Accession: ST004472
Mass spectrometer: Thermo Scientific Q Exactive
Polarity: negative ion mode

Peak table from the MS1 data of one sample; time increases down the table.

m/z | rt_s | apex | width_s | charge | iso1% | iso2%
262.955 | 928 | 7.3e4 | 16 | - | - | -
224.015 | 928 | 7.1e4 | 6 | - | - | -
242.994 | 928 | 6.6e4 | 4 | - | - | -
556.943 | 928 | 5.5e4 | 6 | - | - | -
224.165 | 928 | 3.6e5 | 9 | 1 | 20 | -
154.947 | 928 | 2.4e5 | 10 | - | - | -
235.953 | 928 | 2.4e5 | 7 | - | - | -
138.019 | 928 | 2.1e5 | 13 | - | - | -
278.000 | 928 | 1.8e5 | 4 | - | - | -
313.931 | 928 | 9.8e4 | 3 | - | - | -
147.962 | 928 | 9.1e4 | 6 | - | - | -
235.181 | 928 | 8.9e4 | 11 | - | - | -
355.977 | 928 | 8.7e4 | 2 | - | - | -
232.924 | 928 | 5.6e4 | 4 | - | - | -
173.957 | 928 | 5.2e4 | 5 | - | - | -
136.051 | 928 | 5.2e4 | 2 | - | - | -
283.023 | 928 | 5.0e4 | 3 | - | - | -
474.940 | 928 | 4.6e4 | 7 | - | - | -
314.930 | 928 | 4.6e4 | 2 | - | - | -
213.186 | 928 | 4.2e4 | 3 | - | - | -
106.041 | 929 | 1.7e5 | 2 | - | - | -
148.970 | 929 | 1.3e5 | 6 | - | - | -
232.979 | 929 | 1.1e5 | 10 | - | - | -
293.999 | 929 | 7.6e4 | 6 | - | - | -
162.939 | 929 | 7.0e4 | 4 | - | - | -
313.171 | 929 | 6.4e4 | 12 | - | - | -
155.065 | 929 | 5.8e4 | 3 | - | - | -
392.938 | 929 | 5.6e4 | 13 | - | - | -
98.974 | 929 | 1.1e5 | 7 | - | - | -
103.956 | 929 | 5.4e4 | 10 | - | - | -
119.947 | 929 | 5.3e4 | 2 | - | - | -
140.989 | 930 | 6.1e4 | 10 | - | - | -
82.003 | 930 | 3.9e4 | 9 | - | - | -
101.981 | 930 | 3.5e5 | 7 | - | - | -
141.004 | 930 | 3.2e5 | 3 | - | - | -
248.071 | 930 | 4.2e4 | 3 | - | - | -
85.999 | 931 | 2.1e5 | 7 | - | - | -
135.971 | 931 | 9.2e4 | 9 | - | - | -
147.023 | 931 | 8.1e4 | 5 | - | - | -
236.952 | 932 | 2.7e5 | 5 | - | - | -
134.047 | 932 | 1.9e5 | 25 | - | - | -
270.942 | 932 | 1.8e5 | 47 | - | - | -
96.976 | 932 | 1.3e5 | 56 | - | - | -
141.966 | 932 | 1.2e5 | 9 | - | - | -
132.923 | 932 | 1.1e5 | 8 | - | - | -
115.920 | 932 | 1.0e5 | 9 | - | - | -
159.939 | 932 | 9.4e4 | 5 | - | - | -
98.975 | 932 | 9.1e4 | 5 | - | - | -
283.264 | 932 | 9.0e4 | 40 | - | - | -
188.939 | 932 | 7.1e4 | 40 | - | - | -
103.022 | 932 | 4.3e4 | 57 | - | - | -
117.928 | 932 | 2.1e5 | 9 | - | - | -
99.926 | 932 | 1.5e5 | 7 | - | - | -
114.934 | 932 | 1.1e5 | 9 | - | - | -
140.997 | 932 | 1.0e5 | 2 | - | - | -
156.997 | 932 | 6.5e4 | 6 | - | - | -
254.961 | 932 | 4.3e4 | 3 | - | - | -
272.883 | 932 | 4.2e4 | 2 | - | - | -
160.935 | 933 | 1.2e5 | 6 | - | - | -
143.071 | 933 | 4.6e4 | 3 | - | - | -
140.998 | 933 | 1.6e5 | 10 | - | - | -
157.994 | 934 | 5.6e4 | 44 | - | - | -
118.927 | 934 | 5.3e4 | 9 | - | - | -
389.291 | 934 | 4.4e4 | 15 | - | - | -
171.957 | 934 | 3.7e4 | 51 | - | - | -
140.999 | 934 | 1.5e5 | 5 | - | - | -
141.048 | 934 | 6.0e4 | 4 | - | - | -
180.066 | 934 | 3.7e4 | 5 | - | - | -
85.999 | 935 | 2.4e5 | 4 | - | - | -
140.992 | 935 | 1.1e5 | 9 | - | - | -
540.912 | 935 | 4.0e4 | 6 | - | - | -
77.015 | 935 | 4.0e4 | 5 | - | - | -
125.900 | 936 | 3.8e5 | 71 | - | - | -
76.970 | 936 | 1.3e5 | 16 | - | - | -
162.960 | 936 | 1.2e5 | 36 | - | - | -
310.935 | 936 | 1.1e5 | 37 | - | - | -
174.934 | 936 | 4.9e4 | 7 | - | - | -
458.909 | 936 | 4.1e4 | 5 | - | - | -
182.988 | 936 | 3.8e4 | 11 | - | - | -
126.951 | 936 | 5.3e4 | 10 | - | - | -
98.975 | 937 | 7.5e4 | 7 | - | - | -
126.859 | 937 | 4.7e4 | 5 | - | - | -
77.015 | 937 | 3.9e4 | 2 | - | - | -
115.939 | 937 | 3.8e4 | 64 | - | - | -
125.899 | 938 | 3.0e5 | 64 | - | - | -
141.003 | 938 | 2.1e5 | 5 | - | - | -
134.973 | 938 | 5.0e4 | 27 | - | - | -
130.060 | 938 | 4.0e4 | 7 | - | - | -
144.975 | 939 | 9.4e4 | 30 | - | - | -
141.042 | 939 | 8.0e4 | 2 | - | - | -
100.985 | 939 | 1.3e5 | 33 | - | - | -
77.015 | 939 | 4.2e4 | 5 | - | - | -
145.050 | 939 | 4.0e4 | 11 | - | - | -
76.970 | 940 | 1.7e5 | 35 | - | - | -
140.999 | 940 | 8.2e4 | 7 | - | - | -
141.048 | 940 | 4.7e4 | 2 | - | - | -
130.060 | 940 | 3.9e4 | 4 | - | - | -
104.035 | 940 | 1.0e5 | 16 | - | - | -
99.037 | 940 | 6.6e4 | 7 | - | - | -
141.004 | 941 | 1.6e5 | 2 | - | - | -
127.897 | 941 | 1.4e5 | 67 | - | - | -
141.036 | 941 | 8.2e4 | 11 | - | - | -
188.905 | 941 | 7.3e4 | 42 | - | - | -
255.233 | 942 | 1.8e5 | 157 | 1 | 18 | -
158.989 | 942 | 8.4e4 | 47 | - | - | -
228.931 | 942 | 7.6e4 | 51 | - | - | -
142.073 | 942 | 6.4e4 | 6 | - | - | -
137.024 | 942 | 4.6e4 | 48 | - | - | -
121.014 | 942 | 4.4e4 | 14 | - | - | -
256.995 | 942 | 5.9e4 | 67 | - | - | -
147.022 | 942 | 5.1e4 | 7 | - | - | -
219.175 | 944 | 4.5e4 | 40 | - | - | -
147.023 | 945 | 5.1e4 | 2 | - | - | -
122.025 | 945 | 3.8e4 | 51 | - | - | -
186.103 | 946 | 1.1e5 | 45 | 1 | 16 | -
140.998 | 949 | 7.3e4 | 5 | - | - | -
155.065 | 949 | 6.0e4 | 8 | - | - | -
77.015 | 949 | 5.8e4 | 6 | - | - | -
141.004 | 950 | 9.3e4 | 4 | - | - | -
140.998 | 951 | 5.3e4 | 6 | - | - | -
376.906 | 952 | 6.0e4 | 38 | - | - | -
77.015 | 953 | 4.6e4 | 7 | - | - | -
99.038 | 953 | 3.9e4 | 11 | - | - | -
104.035 | 954 | 8.6e4 | 6 | - | - | -
146.908 | 954 | 8.0e4 | 4 | - | - | -
294.903 | 954 | 5.5e4 | 41 | - | - | -
131.035 | 955 | 5.7e4 | 94 | - | - | -
145.970 | 957 | 8.2e4 | 55 | - | - | -
146.908 | 957 | 9.5e4 | 6 | - | - | -
365.051 | 957 | 7.2e4 | 83 | - | - | -
147.022 | 958 | 6.4e4 | 6 | - | - | -
77.015 | 958 | 5.3e4 | 6 | - | - | -
121.014 | 958 | 3.9e4 | 19 | - | - | -
104.035 | 960 | 8.8e4 | 4 | - | - | -
211.882 | 960 | 6.8e4 | 37 | - | - | -
334.896 | 960 | 3.9e4 | 44 | - | - | -
155.065 | 961 | 5.9e4 | 7 | - | - | -
146.909 | 963 | 5.9e4 | 16 | - | - | -
135.895 | 963 | 4.8e4 | 41 | - | - | -
271.998 | 963 | 8.8e4 | 110 | - | - | -
104.035 | 963 | 8.2e4 | 6 | - | - | -
162.893 | 963 | 4.6e4 | 64 | - | - | -
155.065 | 965 | 6.1e4 | 4 | - | - | -
147.022 | 965 | 6.4e4 | 14 | - | - | -
116.973 | 966 | 4.4e4 | 3 | - | - | -
155.065 | 968 | 4.9e4 | 3 | - | - | -
134.894 | 968 | 4.1e5 | 59 | - | - | -
136.892 | 969 | 1.3e5 | 40 | - | - | -
215.837 | 969 | 2.3e5 | 53 | - | - | -
96.960 | 969 | 8.9e4 | 82 | - | - | -
272.883 | 971 | 7.8e4 | 26 | - | - | -
104.035 | 972 | 7.3e4 | 6 | - | - | -
98.972 | 974 | 1.3e5 | 22 | - | - | -
147.023 | 975 | 4.6e4 | 10 | - | - | -
217.836 | 975 | 9.0e4 | 53 | - | - | -
270.003 | 976 | 2.5e5 | 106 | - | - | -
104.035 | 976 | 7.0e4 | 4 | - | - | -
155.065 | 978 | 6.6e4 | 5 | - | - | -
104.035 | 979 | 7.3e4 | 3 | - | - | -
141.071 | 980 | 2.1e5 | 4 | - | - | -
155.065 | 980 | 6.8e4 | 4 | - | - | -
140.964 | 981 | 2.6e5 | 5 | - | - | -
239.040 | 982 | 1.7e5 | 23 | 1 | 7 | -
140.963 | 983 | 2.5e5 | 4 | - | - | -
141.070 | 983 | 2.4e5 | 8 | - | - | -
155.065 | 984 | 7.4e4 | 4 | - | - | -
104.035 | 986 | 7.8e4 | 8 | - | - | -
141.070 | 989 | 2.1e5 | 6 | - | - | -
140.963 | 990 | 1.8e5 | 5 | - | - | -
104.035 | 991 | 6.5e4 | 4 | - | - | -
141.071 | 991 | 1.7e5 | 3 | - | - | -
140.964 | 991 | 1.6e5 | 3 | - | - | -
155.065 | 993 | 6.7e4 | 8 | - | - | -
140.963 | 995 | 1.9e5 | 6 | - | - | -
104.035 | 997 | 6.4e4 | 15 | - | - | -
147.023 | 999 | 5.2e4 | 4 | - | - | -
140.963 | 1000 | 8.1e4 | 5 | - | - | -
147.023 | 1001 | 4.8e4 | 8 | - | - | -
76.970 | 1002 | 1.5e5 | 30 | - | - | -
155.065 | 1002 | 6.7e4 | 14 | - | - | -
282.957 | 1006 | 4.8e4 | 46 | - | - | -
104.035 | 1008 | 5.5e4 | 14 | - | - | -
156.998 | 1009 | 1.1e5 | 8 | - | - | -
141.070 | 1010 | 1.6e5 | 10 | - | - | -
146.908 | 1010 | 5.3e4 | 23 | - | - | -
260.975 | 1010 | 4.2e4 | 48 | - | - | -
141.070 | 1011 | 1.4e5 | 15 | - | - | -
147.023 | 1012 | 5.1e4 | 8 | - | - | -
155.065 | 1016 | 5.9e4 | 20 | - | - | -
173.957 | 1017 | 4.9e4 | 38 | - | - | -
140.963 | 1018 | 1.3e5 | 10 | - | - | -
154.940 | 1018 | 4.4e4 | 11 | - | - | -
146.909 | 1019 | 4.9e4 | 14 | - | - | -
211.882 | 1019 | 5.0e4 | 38 | - | - | -
141.070 | 1024 | 1.1e5 | 12 | - | - | -
140.964 | 1025 | 6.6e4 | 4 | - | - | -
155.063 | 1025 | 4.6e4 | 16 | - | - | -
104.035 | 1026 | 3.7e4 | 7 | - | - | -
104.035 | 1029 | 3.8e4 | 5 | - | - | -
140.964 | 1030 | 9.6e4 | 5 | - | - | -
